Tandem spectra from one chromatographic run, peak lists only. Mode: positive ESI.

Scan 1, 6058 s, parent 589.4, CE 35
strong (>30%): 571.3
medium (5-30%): 293.2 389.4 417.4 489.4 531.4 553.4
weak (<5%): 455.4 471.4 473.3

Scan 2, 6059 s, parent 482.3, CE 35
strong (>30%): 202.1 341.3 464.3 465.3
medium (5-30%): 283.3 421.2 463.5
weak (<5%): 220.2 310.4 451.1

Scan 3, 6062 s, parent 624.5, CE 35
strong (>30%): 317.2 606.4
medium (5-30%): 281.1 331.2 333.3 355.1 515.4 567.3 575.4 607.5

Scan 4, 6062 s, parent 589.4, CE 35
strong (>30%): 571.4
medium (5-30%): 293.2 389.3 417.4 473.4 489.3 535.4 553.3
weak (<5%): 387.3 455.4

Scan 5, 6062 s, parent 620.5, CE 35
strong (>30%): 561.0 585.5 602.4
medium (5-30%): 275.2 293.1 308.3 438.3 571.3 584.7 589.5

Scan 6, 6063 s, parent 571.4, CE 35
strong (>30%): 371.2 535.5 553.5
medium (5-30%): 293.3 369.3 373.4 437.3 455.5 517.5 552.9

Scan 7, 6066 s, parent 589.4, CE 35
strong (>30%): 571.4
medium (5-30%): 293.2 489.4 535.4 553.6
weak (<5%): 389.3 417.4 455.4 471.4 473.4

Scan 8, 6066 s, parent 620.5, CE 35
strong (>30%): 585.2 602.4
medium (5-30%): 293.1 561.3 571.4 574.6 583.8 589.3 603.2 620.5

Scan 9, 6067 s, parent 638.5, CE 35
strong (>30%): 293.1 295.2 471.4 571.4 579.3 589.4 603.3 620.4 621.2
medium (5-30%): 489.4

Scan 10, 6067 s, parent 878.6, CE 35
strong (>30%): 861.3
medium (5-30%): 315.1
weak (<5%): 265.0 309.1 353.2 397.1 485.2 679.2 773.4 817.1

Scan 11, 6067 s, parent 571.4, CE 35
strong (>30%): 553.4
medium (5-30%): 293.2 369.3 371.2 373.4 387.4 437.5 455.4 517.5 535.5

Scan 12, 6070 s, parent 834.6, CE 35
strong (>30%): 817.2
medium (5-30%): 315.0 635.3
weak (<5%): 264.9 271.3 309.1 397.2 441.0 729.3 773.4

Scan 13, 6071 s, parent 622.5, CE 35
strong (>30%): 275.3 293.3 295.0 587.2 603.6 604.6 605.6
medium (5-30%): 329.1 573.2 593.3

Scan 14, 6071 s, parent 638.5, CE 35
strong (>30%): 293.2 295.1 571.4 579.4 602.6 603.3 620.8
medium (5-30%): 277.2 588.2 589.4

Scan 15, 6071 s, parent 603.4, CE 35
strong (>30%): 291.2 585.3
medium (5-30%): 275.2 277.2 293.1 294.2 295.1 309.1 489.2 567.5

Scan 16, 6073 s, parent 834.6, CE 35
strong (>30%): 817.3
medium (5-30%): 315.0 397.2 635.3
weak (<5%): 265.1 271.1 353.0 441.1 729.3 773.4

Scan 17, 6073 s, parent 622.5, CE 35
strong (>30%): 563.3 587.3 593.4 604.5 605.5
medium (5-30%): 275.1 293.3 295.2 562.5 603.6

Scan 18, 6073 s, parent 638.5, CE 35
strong (>30%): 277.2 293.2 295.2 571.4 579.4 589.2 603.3 620.6 621.3
medium (5-30%): 294.1

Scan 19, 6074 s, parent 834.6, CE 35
strong (>30%): 817.3 818.4
medium (5-30%): 315.1 353.0 635.3
weak (<5%): 265.1 309.1 397.1 441.3 773.3

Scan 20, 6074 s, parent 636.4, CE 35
strong (>30%): 275.2 277.1 293.2 295.2 569.4 587.5 601.2
medium (5-30%): 447.2 586.9 618.4

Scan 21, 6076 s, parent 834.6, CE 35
strong (>30%): 817.4
medium (5-30%): 309.1 315.1 635.2 816.8
weak (<5%): 353.2 397.1 441.2 729.2 773.3

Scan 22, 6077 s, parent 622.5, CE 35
strong (>30%): 563.4 587.3 604.6 605.5
medium (5-30%): 275.1 293.2 294.9 562.3 593.5 603.6

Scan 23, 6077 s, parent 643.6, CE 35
strong (>30%): 335.4 625.4
medium (5-30%): 333.2 336.4 349.3 370.9 511.4 531.3 555.3 626.4

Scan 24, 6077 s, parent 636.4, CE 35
strong (>30%): 275.2 277.2 293.2 295.2 569.5 587.3 601.1 618.6
medium (5-30%): 447.3 619.2

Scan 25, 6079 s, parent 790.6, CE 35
strong (>30%): 773.3
medium (5-30%): 315.1 591.1
weak (<5%): 265.1 271.1 309.2 397.0 685.2 729.3 771.6

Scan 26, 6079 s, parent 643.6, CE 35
strong (>30%): 335.3 336.4 625.4
medium (5-30%): 331.0 333.2 349.2 555.3 607.4 615.5 626.5

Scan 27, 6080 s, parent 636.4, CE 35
strong (>30%): 275.2 277.2 293.2 295.2 569.4 587.2 601.0 618.5
medium (5-30%): 447.3 619.3

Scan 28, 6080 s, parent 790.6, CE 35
strong (>30%): 773.2 774.4
medium (5-30%): 315.0 353.0 591.2
weak (<5%): 265.0 271.1 309.0 397.2 729.3

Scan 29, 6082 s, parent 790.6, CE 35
strong (>30%): 773.3
medium (5-30%): 315.0 591.2
weak (<5%): 265.0 271.1 309.1 353.1 397.1 685.4 729.2

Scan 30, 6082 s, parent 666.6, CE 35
strong (>30%): 585.5 599.3 617.4 648.6
medium (5-30%): 239.1 291.2 295.1 305.1 581.3 635.2

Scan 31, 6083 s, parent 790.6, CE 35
strong (>30%): 773.3 774.3
medium (5-30%): 271.0 315.0 591.2
weak (<5%): 265.0 309.1 353.1 592.3 729.3

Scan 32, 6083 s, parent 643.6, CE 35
strong (>30%): 335.4 336.4 625.4
medium (5-30%): 333.3 337.5 349.3 372.0 555.5 599.4 626.5

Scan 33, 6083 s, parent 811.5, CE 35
strong (>30%): 293.0 507.4 508.5 587.5 713.2 751.1 765.7 792.1 792.8 793.5

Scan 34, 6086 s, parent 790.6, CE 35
strong (>30%): 773.2
medium (5-30%): 315.0 591.2 729.3
weak (<5%): 265.1 271.0 309.1 353.0 397.1 685.4

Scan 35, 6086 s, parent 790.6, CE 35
strong (>30%): 773.2 774.4
medium (5-30%): 315.1 591.2
weak (<5%): 265.1 271.0 309.0 353.1 397.0 729.3

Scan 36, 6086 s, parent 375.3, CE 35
strong (>30%): 120.9 145.0 187.0 209.1 223.2 239.2 253.2 283.1 347.4 357.2

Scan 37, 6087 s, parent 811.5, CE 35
strong (>30%): 239.4 497.6 499.1 623.6 765.6 783.7 792.8 793.6 794.5 795.2

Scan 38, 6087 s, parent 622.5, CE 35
strong (>30%): 605.3
medium (5-30%): 293.1 329.2 549.5 563.3 567.3 587.3 591.3 595.5 606.3

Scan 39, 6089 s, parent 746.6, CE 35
strong (>30%): 729.2
medium (5-30%): 315.1 547.3
weak (<5%): 265.1 271.1 309.0 353.2 397.0 641.3 685.3

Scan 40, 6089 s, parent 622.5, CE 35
strong (>30%): 605.3
medium (5-30%): 293.3 329.3 330.9 551.2 563.2 577.4 606.3
weak (<5%): 579.3 587.8

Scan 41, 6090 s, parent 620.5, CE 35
strong (>30%): 585.2 601.6 602.5 603.3
medium (5-30%): 536.2 561.3 571.4 589.4 593.0 593.8

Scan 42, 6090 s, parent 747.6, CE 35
strong (>30%): 729.3
medium (5-30%): 271.0 315.0 547.2 730.3
weak (<5%): 265.1 309.1 353.2 641.3 685.3

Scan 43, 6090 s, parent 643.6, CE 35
strong (>30%): 335.4 336.4 351.4 626.4 627.3
medium (5-30%): 337.3 350.3 391.1 519.5 599.4

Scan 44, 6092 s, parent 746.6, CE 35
strong (>30%): 729.3
medium (5-30%): 315.0 547.2
weak (<5%): 265.1 271.1 309.1 353.1 397.0 641.3 685.2

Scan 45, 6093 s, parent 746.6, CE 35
strong (>30%): 729.2
medium (5-30%): 315.0 547.2 730.3
weak (<5%): 265.1 271.1 309.1 353.0 397.1 685.3

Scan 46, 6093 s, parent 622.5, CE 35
strong (>30%): 605.3
medium (5-30%): 295.9 329.2 331.0 545.4 563.4 564.3 579.3 588.0 606.4

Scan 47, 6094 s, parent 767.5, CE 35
strong (>30%): 717.5 731.4 748.4 749.3
medium (5-30%): 309.4 321.2 483.4 662.7 663.5 723.3

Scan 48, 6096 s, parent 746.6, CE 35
strong (>30%): 729.2
medium (5-30%): 315.1 547.3
weak (<5%): 265.1 271.1 309.1 353.1 397.1 641.2 685.2

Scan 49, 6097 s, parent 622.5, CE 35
strong (>30%): 275.3 293.2 295.1 587.4 604.6 605.4
medium (5-30%): 277.2 562.3 563.3 564.2

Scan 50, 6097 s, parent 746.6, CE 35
strong (>30%): 729.2
medium (5-30%): 315.0 547.3 730.2
weak (<5%): 265.1 271.0 309.1 353.2 397.1 685.3

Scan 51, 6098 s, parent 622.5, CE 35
strong (>30%): 589.1 606.4
medium (5-30%): 249.2 295.2 434.3 546.3 570.8 593.3 605.7 607.4

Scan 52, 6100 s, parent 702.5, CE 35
strong (>30%): 685.2
medium (5-30%): 315.1 503.3
weak (<5%): 264.9 271.1 309.0 353.1 397.0 597.3 641.4

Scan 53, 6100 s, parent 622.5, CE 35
strong (>30%): 295.2 587.5 604.7 605.3
medium (5-30%): 275.3 277.1 293.3 562.2 586.7 603.6

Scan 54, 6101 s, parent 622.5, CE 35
strong (>30%): 589.4 606.3
medium (5-30%): 277.0 295.1 331.3 557.3 565.4 588.2 592.8 607.2

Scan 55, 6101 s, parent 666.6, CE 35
strong (>30%): 649.2
medium (5-30%): 295.3 311.3 337.3 371.1 389.1 417.1 430.3 581.5 631.7

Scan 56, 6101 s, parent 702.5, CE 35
strong (>30%): 685.3
medium (5-30%): 315.0 503.2 686.3
weak (<5%): 265.0 271.0 309.1 353.1 597.2 641.3

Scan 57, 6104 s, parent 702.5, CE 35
strong (>30%): 685.2
medium (5-30%): 315.1 503.3
weak (<5%): 221.1 265.1 271.1 309.1 353.1 597.3 641.3

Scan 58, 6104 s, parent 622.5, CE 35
strong (>30%): 275.3 277.1 293.1 295.1 587.4 603.7 604.6 605.4
medium (5-30%): 465.3 586.5

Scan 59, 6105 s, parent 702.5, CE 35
strong (>30%): 685.3
medium (5-30%): 315.1 503.2 686.3
weak (<5%): 265.0 271.0 309.1 353.1 597.3 641.3

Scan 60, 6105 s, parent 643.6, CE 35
strong (>30%): 335.3 625.4
medium (5-30%): 308.5 336.4 349.3 445.7 529.4 555.5 599.4 626.4

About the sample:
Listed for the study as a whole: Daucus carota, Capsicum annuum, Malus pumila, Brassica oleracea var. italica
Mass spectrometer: LTQ-FT (Thermo Fisher Scientific)
Sample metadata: isolate: KDRI2022_SE62_KP006; organism: Solanum melongena; tissue: fruit
Study: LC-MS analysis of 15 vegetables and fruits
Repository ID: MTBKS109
